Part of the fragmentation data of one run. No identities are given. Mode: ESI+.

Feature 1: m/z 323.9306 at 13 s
[80.9482 (57); 82.9452 (9); 90.9769 (6); 120.0031 (100); 121.0062 (3); 163.1074 (3); 191.0763 (4); 200.0401 (29); 219.0823 (8); 232.9274 (3); 255.9773 (3)]

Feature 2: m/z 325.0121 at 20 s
[80.9482 (39); 82.9453 (8); 87.9773 (3); 132.1015 (4); 135.0026 (100); 136.0058 (4); 136.0752 (4); 148.0753 (4); 174.0136 (3); 182.0806 (4); 188.0538 (4); 212.9992 (5); 234.9808 (19); 308.1136 (4)]

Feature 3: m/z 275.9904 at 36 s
[80.9482 (9); 82.9454 (6); 142.8724 (5); 177.1244 (5); 196.0340 (100); 197.0372 (11); 253.8819 (5); 275.9906 (11)]

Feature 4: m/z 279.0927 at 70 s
[61.9629 (2); 80.9482 (19); 81.0369 (3); 82.9452 (9); 90.9768 (5); 120.0806 (7); 149.0230 (15); 164.9199 (7); 166.0858 (6); 200.0697 (3); 219.0565 (25); 279.0924 (100)]

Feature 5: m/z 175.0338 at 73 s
[55.9350 (13); 78.9973 (8); 88.9688 (10); 97.0078 (20); 106.9920 (53); 107.9505 (8); 125.0023 (100); 125.9611 (9); 128.9505 (62); 135.9451 (20); 146.9609 (25); 151.9370 (11); 158.0024 (42); 175.0339 (16)]

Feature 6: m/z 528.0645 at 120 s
[62.9823 (14); 104.9923 (14); 116.9922 (15); 154.0110 (9); 180.0392 (31); 212.0466 (6); 221.0027 (24); 244.0008 (100); 245.0037 (13); 253.1503 (6); 352.0331 (14); 355.8308 (6); 365.3269 (6); 528.0637 (7)]

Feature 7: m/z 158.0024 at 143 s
[55.9350 (35); 72.9375 (12); 78.9974 (18); 90.9479 (12); 90.9769 (17); 97.0078 (43); 106.9920 (85); 107.9504 (9); 113.9636 (49); 125.0023 (100); 128.9505 (50); 131.9739 (18); 135.9450 (23); 146.9609 (17)]

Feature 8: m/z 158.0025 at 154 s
[55.9350 (32); 72.9376 (12); 78.9974 (19); 90.9480 (11); 90.9769 (21); 97.0078 (51); 106.9920 (95); 107.9505 (12); 113.9637 (51); 125.0023 (100); 128.9505 (56); 131.9739 (19); 135.9450 (26); 146.9609 (18)]

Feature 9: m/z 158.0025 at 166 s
[55.9350 (34); 72.0812 (13); 72.9376 (15); 78.9974 (19); 90.9480 (12); 90.9769 (30); 97.0078 (54); 106.9920 (89); 113.9636 (46); 125.0023 (100); 128.9505 (52); 131.9739 (17); 135.9450 (20); 146.9608 (13)]

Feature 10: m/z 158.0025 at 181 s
[55.9350 (25); 72.0812 (14); 72.9376 (11); 78.9975 (16); 90.9769 (38); 97.0078 (38); 98.0967 (11); 106.9920 (77); 113.9636 (41); 125.0023 (100); 128.9505 (31); 131.9740 (19); 135.9450 (18); 146.9609 (9)]

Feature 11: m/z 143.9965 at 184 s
[72.0812 (16); 84.9600 (64); 85.0764 (4); 97.0078 (4); 98.0965 (5); 100.1122 (100); 101.1155 (4); 102.0131 (4); 102.9704 (11); 103.9557 (6); 114.1151 (41); 120.0235 (20); 121.9660 (22); 122.0191 (6)]

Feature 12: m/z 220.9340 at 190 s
[53.0229 (5); 53.9406 (5); 58.0657 (8); 71.8971 (4); 90.9769 (100); 96.9221 (5); 100.9304 (5); 119.0491 (14); 148.9212 (5); 163.0383 (10); 164.9204 (6); 178.1221 (10)]

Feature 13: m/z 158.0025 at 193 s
[55.9350 (18); 72.0813 (12); 72.9376 (7); 78.9974 (16); 90.9769 (47); 97.0078 (46); 98.0967 (13); 106.9920 (87); 113.9637 (35); 125.0024 (100); 128.9506 (32); 131.9740 (14); 135.9451 (17); 146.9611 (10)]

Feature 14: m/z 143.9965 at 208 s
[62.9296 (5); 72.0812 (16); 84.9600 (44); 85.0763 (5); 97.0078 (4); 98.0966 (4); 100.1122 (100); 102.9703 (10); 103.9556 (6); 114.1151 (33); 120.0235 (16); 120.9808 (3); 121.9660 (27); 122.0191 (6)]

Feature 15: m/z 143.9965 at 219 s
[58.0657 (4); 62.9296 (3); 72.0812 (15); 84.9600 (36); 98.0602 (3); 98.0965 (4); 100.1122 (100); 102.9703 (7); 103.9556 (9); 114.1151 (30); 120.0234 (10); 120.9808 (3); 121.9660 (28); 122.0192 (4)]

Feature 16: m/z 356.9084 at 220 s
[80.9482 (14); 82.9453 (6); 84.9507 (7); 90.9769 (100); 95.0852 (7); 192.1602 (6); 204.8269 (8); 214.1421 (6); 220.9341 (74); 283.3526 (7); 288.9211 (21)]

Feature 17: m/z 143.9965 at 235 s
[58.0657 (4); 62.9296 (5); 72.0812 (18); 84.9600 (32); 98.0966 (4); 100.1122 (100); 102.9703 (8); 103.9557 (11); 114.1151 (21); 115.1185 (3); 116.9717 (3); 120.0235 (11); 121.9660 (34); 122.0190 (3)]

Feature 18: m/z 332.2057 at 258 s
[80.9482 (33); 82.9452 (23); 86.0870 (6); 90.9769 (17); 113.0599 (6); 128.9533 (100); 135.0027 (10); 149.0593 (26); 196.9603 (9); 219.0116 (7); 287.8786 (7)]

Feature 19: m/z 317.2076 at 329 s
[57.0550 (4); 61.9026 (5); 62.9823 (8); 65.8833 (4); 82.9452 (5); 90.9768 (28); 113.9799 (5); 221.9199 (7); 249.9140 (6); 277.7601 (6); 317.2064 (100)]

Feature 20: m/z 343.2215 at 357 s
[69.9779 (6); 80.9482 (61); 82.9453 (20); 89.0600 (7); 90.9768 (37); 105.0335 (17); 163.0748 (20); 216.9219 (6); 224.8137 (6); 232.1867 (7); 257.1853 (6); 268.7480 (6); 286.6888 (6); 343.2211 (100)]

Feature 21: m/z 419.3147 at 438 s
[57.0705 (26); 71.0860 (58); 71.9837 (6); 72.0891 (6); 85.1016 (29); 89.0750 (9); 149.0231 (100); 150.0262 (9); 324.0801 (8); 364.6565 (7)]

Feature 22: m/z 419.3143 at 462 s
[57.0705 (22); 71.0860 (49); 72.0893 (3); 85.1015 (32); 86.1049 (2); 149.0229 (100); 150.0262 (10)]

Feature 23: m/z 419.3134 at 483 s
[57.0705 (26); 66.0847 (2); 71.0860 (65); 85.1015 (30); 149.0230 (100); 150.0261 (6); 311.1492 (3); 365.8604 (3)]

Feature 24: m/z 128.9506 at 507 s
[77.9991 (8); 86.0067 (7); 87.0043 (100); 96.0095 (11); 111.9683 (5); 113.9637 (81)]

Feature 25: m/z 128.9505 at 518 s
[77.9991 (8); 86.0067 (7); 87.0043 (100); 96.0095 (10); 97.0078 (4); 111.9683 (5); 113.9636 (78)]

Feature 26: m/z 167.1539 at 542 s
[84.9600 (100); 102.9704 (20); 118.0348 (2); 120.9806 (8); 125.9861 (4); 128.0190 (8); 143.9667 (4); 143.9964 (6); 146.0296 (4); 167.1538 (36)]

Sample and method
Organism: Homo sapiens
Acquired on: Q Exactive
Study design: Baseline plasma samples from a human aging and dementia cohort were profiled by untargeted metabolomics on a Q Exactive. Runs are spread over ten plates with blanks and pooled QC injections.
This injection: material: blood plasma
Data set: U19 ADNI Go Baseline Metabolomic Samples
